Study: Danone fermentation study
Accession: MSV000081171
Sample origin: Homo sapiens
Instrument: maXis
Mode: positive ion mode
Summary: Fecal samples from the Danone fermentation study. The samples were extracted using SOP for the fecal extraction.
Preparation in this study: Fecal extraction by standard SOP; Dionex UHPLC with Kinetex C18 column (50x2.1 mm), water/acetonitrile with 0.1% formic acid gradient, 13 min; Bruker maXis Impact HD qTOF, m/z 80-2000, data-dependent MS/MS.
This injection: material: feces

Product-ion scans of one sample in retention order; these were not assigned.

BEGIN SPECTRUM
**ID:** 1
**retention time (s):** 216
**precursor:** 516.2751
# m/z (Th);int
133.0970;2
137.1309;2
142.0280;1
161.0111;2
247.0891;2
251.0775;2
259.0910;1
276.2052;2
292.1373;2
307.1502;2
347.0189;2
353.1852;2
358.1228;2
369.3316;2
380.2880;2
380.8563;2
382.3132;1
388.1751;2
391.1426;2
395.6812;1
396.3242;27
397.3313;14
410.9052;1
455.2724;2
497.2385;2
511.4247;2
514.2640;3
516.2750;100
END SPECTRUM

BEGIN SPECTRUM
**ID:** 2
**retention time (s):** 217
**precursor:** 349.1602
# m/z (Th);int
125.0573;3
162.0641;3
178.1365;2
181.0309;2
192.1117;3
203.1055;2
210.9336;2
213.1042;2
225.9656;3
229.0712;3
247.0828;3
254.2020;3
267.1160;2
269.0859;2
272.1206;2
275.1779;3
280.0040;3
284.2050;3
285.1811;3
287.1831;2
292.0938;3
329.2054;3
330.2202;5
331.1948;2
347.1089;3
347.1480;3
347.1874;4
349.1614;100
END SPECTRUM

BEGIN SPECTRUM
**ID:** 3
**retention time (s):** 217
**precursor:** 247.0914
# m/z (Th);int
79.0536;7
81.0671;6
95.0862;10
102.0482;8
105.0360;11
119.0823;5
122.0320;6
123.1161;5
126.0910;6
149.0562;7
165.1227;7
184.1004;6
197.0140;5
201.8891;6
201.9306;9
205.1330;8
215.0205;17
225.2530;8
231.1625;8
235.0143;8
237.0291;6
244.0854;9
245.1066;6
247.0933;100
END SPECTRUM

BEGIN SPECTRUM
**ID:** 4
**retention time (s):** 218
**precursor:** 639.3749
# m/z (Th);int
166.0856;3
178.0851;3
180.1016;4
211.1207;4
231.1137;4
255.1140;3
270.1383;5
283.1385;3
285.1603;14
286.1621;3
301.1519;14
302.1538;4
309.1872;5
329.1503;13
330.1485;4
343.1666;15
344.1740;46
345.1756;8
346.1772;4
408.2263;4
468.2482;86
469.2544;32
470.2567;3
591.3117;4
593.3326;100
594.3347;34
595.3365;9
639.3753;89
END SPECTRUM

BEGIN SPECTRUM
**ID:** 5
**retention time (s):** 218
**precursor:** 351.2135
# m/z (Th);int
81.0692;4
121.0982;2
133.0971;3
151.0751;2
153.0840;3
154.0884;2
157.0986;4
161.0864;2
171.0317;2
179.1125;3
190.0569;3
191.0997;2
196.0624;2
197.0100;4
220.1710;2
225.1691;3
249.1008;3
249.1373;3
250.8790;2
269.1902;3
287.2004;5
315.1010;2
315.1891;3
317.1744;3
331.1920;4
349.1617;14
349.1978;24
351.2143;100
END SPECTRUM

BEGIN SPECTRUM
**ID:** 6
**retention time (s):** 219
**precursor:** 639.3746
# m/z (Th);int
126.0915;5
180.0983;4
184.0961;5
196.0978;4
211.1210;4
231.1130;7
233.0831;4
271.1411;4
283.1386;4
285.1608;4
286.1617;4
301.1514;24
303.1795;5
329.1461;7
343.1655;16
344.1707;38
345.1815;5
365.1296;4
408.2234;5
468.2489;83
469.2527;23
470.2544;5
500.2314;4
557.2170;4
593.3353;82
594.3336;42
595.3442;6
639.3774;100
END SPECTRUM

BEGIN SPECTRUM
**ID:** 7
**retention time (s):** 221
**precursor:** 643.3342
# m/z (Th);int
126.0907;14
149.0614;30
166.0837;14
206.0781;16
212.0875;11
257.1239;11
299.1420;11
301.1510;13
303.1676;53
304.1742;17
309.1779;14
315.1318;24
327.1409;11
329.1477;13
331.1612;11
347.1689;16
357.1441;24
375.1521;16
400.2293;17
446.1865;13
467.1195;13
482.2310;30
490.2491;14
500.2310;28
501.2367;19
518.2478;45
640.3509;31
643.3344;100
END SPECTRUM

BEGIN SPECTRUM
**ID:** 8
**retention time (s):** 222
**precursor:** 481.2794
# m/z (Th);int
97.0626;6
119.0861;8
125.0559;10
133.0870;5
143.0863;7
159.1174;12
169.0983;7
180.1033;5
187.1093;6
199.1547;7
211.1104;6
233.1505;6
238.1629;6
265.1587;6
267.1345;10
289.1552;5
305.0210;6
341.2124;7
381.2404;12
403.2554;10
409.2519;9
421.2603;14
427.2491;23
445.2665;13
463.2686;65
464.2762;18
479.2781;12
481.2819;100
END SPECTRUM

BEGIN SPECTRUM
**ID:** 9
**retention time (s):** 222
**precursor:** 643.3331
# m/z (Th);int
180.1013;11
229.1268;11
269.1387;12
270.1336;9
287.1410;25
294.1628;8
303.1424;11
303.1717;21
308.1166;12
311.1859;9
329.1495;19
347.1592;24
357.1468;10
365.1157;8
365.1702;16
472.2538;8
482.2188;23
483.2342;11
485.2290;8
500.2339;42
501.2451;9
518.2475;17
519.2502;10
546.2778;9
625.3192;10
640.3475;12
640.3777;12
643.3346;100
END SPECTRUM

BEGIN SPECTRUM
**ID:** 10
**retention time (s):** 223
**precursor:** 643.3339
# m/z (Th);int
89.0557;19
149.0551;17
180.1042;12
197.0833;10
203.0954;10
206.0804;10
269.1309;10
282.0890;10
287.1394;21
291.1674;12
294.1052;11
303.1676;28
315.1335;12
332.1413;11
333.0948;13
335.1808;18
366.1718;14
378.1890;10
482.2184;12
500.2314;35
501.2357;17
518.2499;32
519.2410;13
529.1732;10
626.3115;10
640.3267;14
641.3099;14
643.3338;100
END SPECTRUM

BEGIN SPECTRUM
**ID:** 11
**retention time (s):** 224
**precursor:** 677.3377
# m/z (Th);int
126.0892;8
138.0978;6
196.0902;5
238.0675;6
266.1106;5
282.0960;5
315.1273;5
325.1125;6
331.1550;9
335.1815;12
337.1034;52
338.1080;8
344.1719;5
365.1349;100
366.1384;14
367.1411;5
373.1366;7
449.2064;6
451.0769;4
516.2352;7
552.2330;6
560.3055;6
566.2234;5
599.3345;5
659.2908;6
659.3260;7
675.3230;9
677.3370;37
END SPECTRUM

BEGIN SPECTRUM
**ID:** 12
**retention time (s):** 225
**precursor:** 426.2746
# m/z (Th);int
111.0819;6
126.0897;7
127.0791;7
137.0596;6
138.0900;6
146.1029;5
153.1001;5
156.9927;5
175.1156;10
181.9908;8
200.0438;5
202.1059;6
215.0233;6
221.0807;6
221.1232;5
227.0530;5
227.1537;10
232.0082;5
241.1671;6
242.1702;7
277.1422;5
300.1795;10
301.1901;42
304.1151;5
409.2459;5
411.3193;5
424.2860;7
426.2734;100
END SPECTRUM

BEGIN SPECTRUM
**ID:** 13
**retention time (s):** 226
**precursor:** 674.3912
# m/z (Th);int
126.0892;5
198.1118;5
211.1204;7
229.0673;4
257.1277;7
260.0923;4
261.1521;4
269.1026;4
335.2197;7
337.1093;8
361.2100;5
362.1801;5
365.1387;31
423.2147;13
424.2227;26
425.2281;7
445.1610;11
457.2537;4
507.2864;4
537.2637;6
538.2740;5
549.3015;18
550.3124;9
585.8415;5
655.3000;13
659.3101;6
672.3246;4
674.3895;100
END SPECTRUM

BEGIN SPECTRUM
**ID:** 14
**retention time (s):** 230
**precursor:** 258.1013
# m/z (Th);int
95.0482;18
99.9847;19
105.0325;68
121.1003;35
125.0604;19
135.0419;24
139.0996;16
143.0461;26
149.0601;23
163.0737;64
163.9564;16
164.0771;100
173.0982;30
185.0650;25
198.0712;26
199.1326;19
220.8454;22
227.0266;30
229.0824;22
231.0351;34
236.0424;34
236.9438;20
249.1084;21
END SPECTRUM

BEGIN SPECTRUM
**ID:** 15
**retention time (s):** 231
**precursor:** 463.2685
# m/z (Th);int
99.0423;11
107.0836;5
109.1001;2
133.1019;3
141.0488;2
169.1009;3
173.0941;2
183.1122;4
199.1498;3
205.1216;2
223.1431;2
233.0770;2
239.1408;3
241.1540;2
283.2113;3
311.2007;3
339.2322;2
391.2270;2
403.2490;7
409.2435;3
417.2627;2
427.2490;4
428.2573;3
445.2587;45
446.2580;15
447.2685;4
461.2633;3
463.2698;100
END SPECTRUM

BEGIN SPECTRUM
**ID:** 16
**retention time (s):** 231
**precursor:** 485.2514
# m/z (Th);int
80.0527;7
117.0739;6
121.0991;10
142.0909;5
173.0732;6
177.1074;11
180.1007;15
199.1292;5
212.0957;6
235.8918;6
251.1707;7
260.1466;7
273.2149;6
281.1671;10
305.9963;6
313.1043;5
334.2046;6
338.1108;7
352.0915;8
379.0822;7
397.2614;6
410.2192;9
439.8288;5
444.2540;7
469.3192;7
475.1984;9
483.2513;6
485.2525;100
END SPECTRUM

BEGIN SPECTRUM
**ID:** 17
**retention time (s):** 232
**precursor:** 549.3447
# m/z (Th);int
124.0741;4
160.9922;5
166.0844;6
178.0867;8
179.0028;6
197.0115;6
215.0231;4
227.1460;4
228.1546;4
272.1432;4
295.0880;6
300.1866;6
301.1887;37
302.1961;13
313.0956;4
331.0628;5
332.0637;4
337.1109;15
338.1071;6
424.2610;36
425.2593;14
426.2755;21
427.2776;7
546.3173;4
547.2788;4
547.3178;6
547.3569;5
549.3428;100
END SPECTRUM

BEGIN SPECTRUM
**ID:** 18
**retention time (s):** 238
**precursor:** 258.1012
# m/z (Th);int
77.0603;3
105.0323;29
106.0341;2
112.9911;3
117.0897;4
118.0942;3
136.0662;4
157.0500;7
160.9909;19
163.0733;24
164.0786;15
173.0444;3
177.0683;3
179.0025;33
180.0038;5
191.0582;9
197.0105;56
197.0827;23
198.0175;3
206.0877;13
209.0656;12
215.0215;76
216.0238;5
218.0704;4
233.0333;6
239.1277;2
240.1302;3
258.1012;100
END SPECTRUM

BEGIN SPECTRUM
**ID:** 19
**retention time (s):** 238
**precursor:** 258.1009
# m/z (Th);int
105.0327;26
106.0360;6
117.0905;4
145.0693;3
160.9898;14
163.0754;17
164.0769;12
171.0339;2
177.0636;2
179.0006;23
179.9989;3
189.0438;4
191.0612;4
197.0123;48
197.0832;30
198.0156;4
206.0880;16
207.0555;2
209.0684;6
215.0219;71
216.0267;5
233.0374;4
239.1393;3
258.1015;100
END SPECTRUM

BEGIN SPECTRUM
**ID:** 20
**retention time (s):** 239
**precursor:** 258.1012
# m/z (Th);int
105.0326;21
106.0356;3
117.0893;4
131.0016;3
145.0695;4
157.0556;2
160.9911;10
163.0746;21
164.0751;13
165.0802;3
179.0013;19
189.0411;3
191.0564;5
197.0110;46
197.0842;35
198.0162;3
198.0840;3
206.0655;2
206.0896;17
207.0522;5
209.0683;9
215.0224;58
216.0257;5
217.0211;3
233.0374;4
240.1296;6
255.0545;3
258.1018;100
END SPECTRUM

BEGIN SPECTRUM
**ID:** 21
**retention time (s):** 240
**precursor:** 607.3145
# m/z (Th);int
180.0989;15
251.0908;9
261.1099;41
262.1106;12
293.1979;9
301.1537;30
303.1690;12
305.1482;33
317.1458;10
337.1021;9
346.1895;13
348.2053;13
365.1384;71
366.1391;71
367.1383;20
367.2112;13
369.1924;32
370.2005;10
387.2045;60
392.2079;10
464.2206;39
465.2219;12
491.7772;10
507.2241;11
589.3083;80
590.3092;25
605.2665;10
607.3150;100
END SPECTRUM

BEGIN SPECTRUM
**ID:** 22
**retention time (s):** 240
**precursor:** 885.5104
# m/z (Th);int
113.0601;3
225.1340;3
299.1763;4
343.1642;28
344.1666;10
393.0551;4
416.3224;3
464.2096;3
468.2549;5
506.2419;3
508.2320;5
510.2625;8
511.2720;3
517.3140;3
562.2944;3
600.7546;4
623.3997;5
635.3411;16
636.3442;9
637.3377;3
663.0720;3
760.3422;4
760.4327;20
761.4337;12
843.0062;3
883.4952;18
883.5612;7
885.5125;100
END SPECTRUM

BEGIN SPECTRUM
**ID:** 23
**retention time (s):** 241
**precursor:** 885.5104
# m/z (Th);int
295.2280;3
343.1187;2
343.1649;20
344.1643;8
353.2396;2
468.2247;2
468.2556;3
502.2807;2
508.2491;2
509.2502;6
510.2616;12
550.3383;2
551.3615;2
561.2964;3
562.3129;3
617.3317;2
635.3013;3
635.3459;17
636.3383;9
642.3871;2
759.4189;3
760.4296;19
761.4302;9
762.4389;3
828.6461;2
882.4755;2
883.4955;8
885.5129;100
END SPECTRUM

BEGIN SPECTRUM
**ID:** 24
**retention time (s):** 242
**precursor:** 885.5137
# m/z (Th);int
97.0628;2
331.1650;2
334.1981;2
343.1649;24
344.1679;4
351.0848;2
369.1935;2
468.2450;2
502.3090;2
510.2556;12
511.2425;2
511.2746;3
517.3199;2
555.3337;2
561.2899;2
634.3295;2
635.2684;2
635.3449;25
636.3470;12
637.3396;2
644.3984;2
729.0275;2
760.3378;2
760.4284;23
761.3645;2
761.4272;8
883.5063;10
885.5124;100
END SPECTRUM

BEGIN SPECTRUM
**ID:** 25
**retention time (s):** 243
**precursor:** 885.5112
# m/z (Th);int
81.0326;3
143.0658;3
169.0820;3
225.1382;3
284.1474;2
343.1624;25
344.1688;8
345.1764;3
375.2153;2
378.2128;2
390.2074;4
436.2225;3
436.5210;2
469.2003;3
510.2590;13
511.2660;5
549.2686;3
633.3250;3
635.3404;28
636.3468;6
637.3486;3
760.4290;26
761.4417;9
762.4368;3
823.0375;3
882.4893;3
883.4996;13
885.5145;100
END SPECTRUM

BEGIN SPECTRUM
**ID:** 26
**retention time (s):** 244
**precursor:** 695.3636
# m/z (Th);int
126.0876;10
229.0712;9
247.0882;12
262.1067;9
278.1072;18
279.1863;15
305.1636;12
323.1803;13
363.1692;12
365.1394;13
365.1882;15
367.1680;10
369.1956;23
383.1945;20
387.1919;9
404.2687;10
448.2527;16
508.2815;49
509.2859;18
534.2594;15
551.2595;11
552.2644;21
553.2602;15
569.2727;9
677.3505;17
679.3757;10
693.3373;20
695.3610;100
END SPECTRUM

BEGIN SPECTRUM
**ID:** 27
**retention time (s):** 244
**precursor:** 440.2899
# m/z (Th);int
83.0841;5
117.0681;5
126.0899;9
130.0641;3
169.0886;4
177.0540;5
185.1001;12
218.1108;3
218.1753;3
233.0832;5
241.1608;3
242.1737;4
251.1622;4
257.1246;4
258.1369;4
261.1057;5
314.2005;4
315.2065;100
316.2089;21
318.1535;3
341.1590;3
343.1720;4
373.1994;3
392.0055;4
402.2175;3
419.8511;4
438.1765;16
440.2917;100
END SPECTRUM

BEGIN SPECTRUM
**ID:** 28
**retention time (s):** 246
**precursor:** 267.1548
# m/z (Th);int
81.0676;3
91.0517;3
106.0718;4
122.0382;4
125.0938;3
138.0489;3
141.0891;3
143.1021;4
149.0633;3
150.0853;7
161.0805;3
187.1094;2
189.1270;3
207.1324;3
212.9914;3
214.0879;3
217.0486;3
221.0296;4
221.1943;5
222.1839;3
230.9122;4
238.1760;3
248.2012;17
249.1202;3
249.2142;4
254.0842;4
255.1407;4
267.1564;100
END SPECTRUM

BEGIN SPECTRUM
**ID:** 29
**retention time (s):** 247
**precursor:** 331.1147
# m/z (Th);int
105.0307;4
132.0550;2
149.0589;73
150.0624;3
197.1259;2
260.1079;3
279.2281;4
297.2363;3
321.1432;3
329.1816;3
331.1152;100
END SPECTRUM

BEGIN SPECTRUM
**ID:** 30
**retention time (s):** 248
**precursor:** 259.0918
# m/z (Th);int
105.0306;1
137.0550;1
137.0914;1
149.0092;1
154.9430;1
155.1317;1
169.1142;1
172.0799;1
191.0216;1
194.1070;1
197.0107;1
201.0056;1
202.0972;1
204.1426;1
216.9012;1
220.1282;1
238.1303;1
240.2036;1
240.2628;1
251.0790;1
251.1130;1
253.1010;1
259.0929;100
END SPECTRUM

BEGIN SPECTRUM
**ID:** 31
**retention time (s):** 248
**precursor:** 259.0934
# m/z (Th);int
168.9136;1
259.0933;100
END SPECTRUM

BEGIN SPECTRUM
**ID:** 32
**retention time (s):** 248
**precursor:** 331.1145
# m/z (Th);int
105.0348;10
119.0333;3
149.0261;3
149.0582;93
150.0613;13
150.1508;3
176.1242;3
257.1745;5
322.1451;3
331.1154;100
END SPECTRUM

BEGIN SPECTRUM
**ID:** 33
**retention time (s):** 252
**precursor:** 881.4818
# m/z (Th);int
133.1008;7
151.0751;7
167.0822;6
181.0980;7
211.1269;5
266.1423;5
271.1458;6
273.1204;7
299.1446;5
343.1629;5
344.1821;6
464.2085;12
468.2463;7
472.1971;5
513.2838;8
514.2883;6
615.2812;6
631.3149;13
632.3174;11
674.4348;6
756.3959;38
756.6289;6
757.3911;15
761.4384;5
833.0287;5
879.4542;9
879.5092;5
881.4816;100
END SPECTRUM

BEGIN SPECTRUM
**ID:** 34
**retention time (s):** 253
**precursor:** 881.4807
# m/z (Th);int
121.0997;2
133.1014;3
150.0910;3
157.0990;3
167.1087;4
193.1218;3
271.1431;3
273.1191;3
273.1551;3
321.1575;2
343.1656;10
344.1645;4
357.2002;2
463.7918;3
464.1553;2
464.2181;11
466.2294;3
468.2384;4
498.2689;6
519.8154;3
631.3121;14
632.3131;9
756.3961;28
757.3984;13
758.4023;5
878.6278;3
879.4700;9
881.4821;100
END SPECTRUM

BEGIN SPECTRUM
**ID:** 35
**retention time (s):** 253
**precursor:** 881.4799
# m/z (Th);int
81.0703;4
161.0924;3
169.0909;3
197.1067;3
229.1332;4
237.1481;3
273.1516;4
285.1795;4
321.1592;3
333.6594;3
343.1653;10
427.2543;3
464.2122;12
465.2293;7
468.2524;5
591.3104;3
593.3328;3
631.3143;18
632.3135;12
633.3096;3
661.8846;3
684.3478;3
756.3987;19
757.3937;13
758.4033;4
879.4594;6
879.5724;3
881.4839;100
END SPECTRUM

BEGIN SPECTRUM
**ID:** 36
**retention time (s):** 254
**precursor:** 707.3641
# m/z (Th);int
133.0945;6
149.0615;9
150.0931;14
161.1323;6
225.1236;6
236.0808;7
262.1058;7
283.1501;7
290.1073;18
293.1241;6
310.1684;6
321.1699;6
344.1703;11
365.1369;50
366.1399;12
369.2034;6
417.2238;6
427.2188;8
457.1946;10
522.2551;12
554.2837;6
582.2897;12
583.2849;7
672.3411;7
693.3286;6
696.3444;6
705.3022;8
707.3672;100
END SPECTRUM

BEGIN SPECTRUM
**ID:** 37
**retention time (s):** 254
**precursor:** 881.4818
# m/z (Th);int
119.0834;5
167.1086;5
273.1191;4
343.1591;8
369.1840;6
393.2039;4
429.0539;7
464.2102;5
465.2166;4
466.2329;4
467.2235;6
468.2443;5
493.1650;5
558.2913;7
627.0801;5
631.3132;25
632.3055;6
633.3282;5
639.3743;4
756.3475;4
756.3944;20
757.3939;9
758.4017;12
759.4221;5
783.9323;4
871.9231;6
879.4598;9
881.4787;100
END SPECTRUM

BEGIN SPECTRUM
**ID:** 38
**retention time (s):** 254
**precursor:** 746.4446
# m/z (Th);int
81.0317;11
131.0834;11
133.0642;15
159.1176;11
169.1057;12
213.8332;11
255.0685;12
279.0971;11
327.1584;11
335.2011;12
337.0986;17
343.1695;13
345.1693;16
347.6998;11
366.1919;13
378.1020;11
407.2702;12
410.4548;14
429.2473;12
431.2744;12
523.1713;12
571.4132;20
595.0123;12
621.3539;14
638.6715;13
675.3478;12
743.4095;11
746.4454;100
END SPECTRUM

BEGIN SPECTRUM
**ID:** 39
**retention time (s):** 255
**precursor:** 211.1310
# m/z (Th);int
81.0290;5
83.0799;3
105.0317;31
106.0357;4
111.0771;4
129.1740;3
132.0937;4
135.1146;4
149.0594;100
150.0632;15
175.1080;6
175.1514;5
193.0384;6
193.1216;15
193.1565;4
211.1317;17
END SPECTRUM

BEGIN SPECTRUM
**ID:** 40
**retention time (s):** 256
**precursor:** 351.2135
# m/z (Th);int
95.0858;4
111.1146;4
121.0636;4
125.0963;4
140.1375;5
151.1250;5
153.0919;4
164.1426;7
172.0711;5
173.1350;4
179.0054;5
191.0386;5
196.1335;4
205.1720;5
222.1423;4
224.1439;5
245.0762;5
247.0835;7
247.1343;5
250.1281;5
253.1909;5
256.0726;4
299.1111;7
314.1766;4
316.2200;5
349.1346;11
349.1983;14
351.2151;100
END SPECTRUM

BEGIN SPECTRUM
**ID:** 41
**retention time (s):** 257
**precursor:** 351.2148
# m/z (Th);int
89.0618;3
95.0848;3
105.0335;2
137.1330;3
159.1204;4
179.1294;2
183.0885;3
185.1534;3
193.1330;4
211.0069;3
247.0871;5
248.0834;3
264.0750;2
273.1599;5
281.2144;3
293.1404;3
318.1547;3
325.6602;4
329.8314;3
331.1738;3
332.2017;4
332.2607;4
334.3120;3
347.1488;3
349.1997;7
349.2295;5
349.3037;3
351.2171;100
END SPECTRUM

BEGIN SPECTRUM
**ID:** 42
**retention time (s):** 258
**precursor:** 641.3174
# m/z (Th);int
124.0460;4
167.0393;4
180.1050;6
201.1355;5
213.0995;4
223.1053;5
224.0902;5
232.1355;4
239.1448;4
240.1267;5
274.1592;6
301.1543;22
302.1595;9
303.1289;5
303.1695;4
328.1428;5
329.1518;9
330.1157;5
337.1007;7
429.1651;21
430.1715;5
431.1791;7
516.1736;9
516.2328;100
517.2344;40
518.2422;7
638.3718;4
641.3166;70
END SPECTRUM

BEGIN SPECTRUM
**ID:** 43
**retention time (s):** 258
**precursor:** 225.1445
# m/z (Th);int
95.0837;8
99.0434;6
105.0292;6
120.0855;5
125.0909;10
135.0725;7
137.0497;7
139.1094;15
144.0618;8
149.1001;10
154.1547;6
166.9810;6
167.0908;9
168.1548;7
179.1397;6
183.1000;6
184.0978;13
192.0016;6
192.1366;5
193.0841;11
203.1154;8
206.1112;6
207.1318;9
208.0330;6
208.0931;9
209.0708;6
210.0103;5
225.1457;100
END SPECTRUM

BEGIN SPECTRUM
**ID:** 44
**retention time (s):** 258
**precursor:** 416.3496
# m/z (Th);int
114.0897;3
124.9422;2
147.1185;2
149.0541;1
159.1147;3
161.1329;14
162.1363;3
175.1101;2
178.0826;2
180.0648;2
199.1551;2
215.1790;2
230.1133;2
255.2082;5
256.2134;2
261.1091;2
273.2181;6
274.2204;2
274.2457;2
293.9044;1
299.0571;2
299.8715;2
302.6900;2
363.8189;2
398.3412;8
399.3344;2
407.7139;2
416.3531;100
END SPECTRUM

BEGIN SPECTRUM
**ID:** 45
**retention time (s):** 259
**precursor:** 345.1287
# m/z (Th);int
81.0671;8
105.0322;30
123.1204;5
130.1263;5
149.0261;4
149.0580;13
163.0746;100
163.1146;5
164.0766;12
174.0953;4
179.0691;25
185.1533;5
195.1501;6
197.0980;4
199.0931;5
201.1654;5
207.1034;4
209.0117;5
211.1362;4
215.0264;5
230.1535;4
232.8335;6
237.1350;5
250.8248;4
269.1128;4
279.0729;4
282.1461;4
345.1307;86
END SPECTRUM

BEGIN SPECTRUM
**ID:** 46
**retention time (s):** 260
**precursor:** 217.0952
# m/z (Th);int
105.0334;100
109.0571;50
113.0291;44
131.0705;52
135.0350;54
149.0129;35
154.9408;46
160.9877;56
163.0194;42
173.1269;50
179.0397;31
182.9145;37
185.0836;58
193.9641;56
195.0502;96
197.0063;37
199.0543;35
205.0536;71
END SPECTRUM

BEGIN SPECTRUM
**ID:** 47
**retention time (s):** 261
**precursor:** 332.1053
# m/z (Th);int
105.0308;5
121.9980;2
137.0656;2
140.0124;33
149.0587;67
150.0612;3
177.0277;24
195.0352;9
276.0404;2
332.1045;100
END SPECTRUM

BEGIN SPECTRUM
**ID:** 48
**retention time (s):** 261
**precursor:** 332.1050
# m/z (Th);int
105.0320;7
117.0722;3
140.0137;17
149.0586;90
150.0599;13
177.0293;23
195.0387;8
276.0342;4
332.1047;100
END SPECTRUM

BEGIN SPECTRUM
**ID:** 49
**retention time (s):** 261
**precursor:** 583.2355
# m/z (Th);int
95.0507;4
143.0834;5
146.1001;4
151.0717;5
173.0941;6
201.0491;4
201.1293;17
209.1529;4
261.1500;3
277.0032;4
290.0863;3
300.9319;4
332.1105;7
343.1520;5
343.6887;4
349.2845;3
403.1685;6
463.1924;10
464.1961;6
498.3733;4
523.2119;20
524.2339;8
549.3530;4
561.6599;4
580.3530;6
580.3817;5
581.3832;4
583.2361;100
END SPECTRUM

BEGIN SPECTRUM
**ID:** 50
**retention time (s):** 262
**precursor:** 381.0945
# m/z (Th);int
85.9126;8
86.0932;16
94.0702;8
100.0700;11
101.0556;9
150.0587;8
175.1098;14
184.1613;10
198.0514;8
203.1818;17
204.0479;9
215.0229;9
233.0715;26
239.1516;8
251.0084;8
263.1289;8
313.1890;9
321.1317;8
326.1628;15
335.3173;10
352.1946;9
357.1635;11
357.2379;10
363.1685;10
365.1764;9
365.2964;9
379.2387;18
381.0950;100
END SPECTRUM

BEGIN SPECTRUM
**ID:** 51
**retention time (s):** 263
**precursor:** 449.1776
# m/z (Th);int
145.0990;2
147.1197;2
149.0586;1
149.0988;2
149.1356;2
171.1164;1
241.1551;1
245.1395;1
291.1700;1
309.2575;8
310.2619;3
319.2415;1
333.0940;6
334.1049;2
337.2525;1
339.2298;1
355.2611;4
373.2742;4
374.2704;1
375.2549;2
412.2870;2
429.3018;2
430.2902;5
431.3024;2
446.2827;2
447.2632;2
447.2980;2
449.1781;100
END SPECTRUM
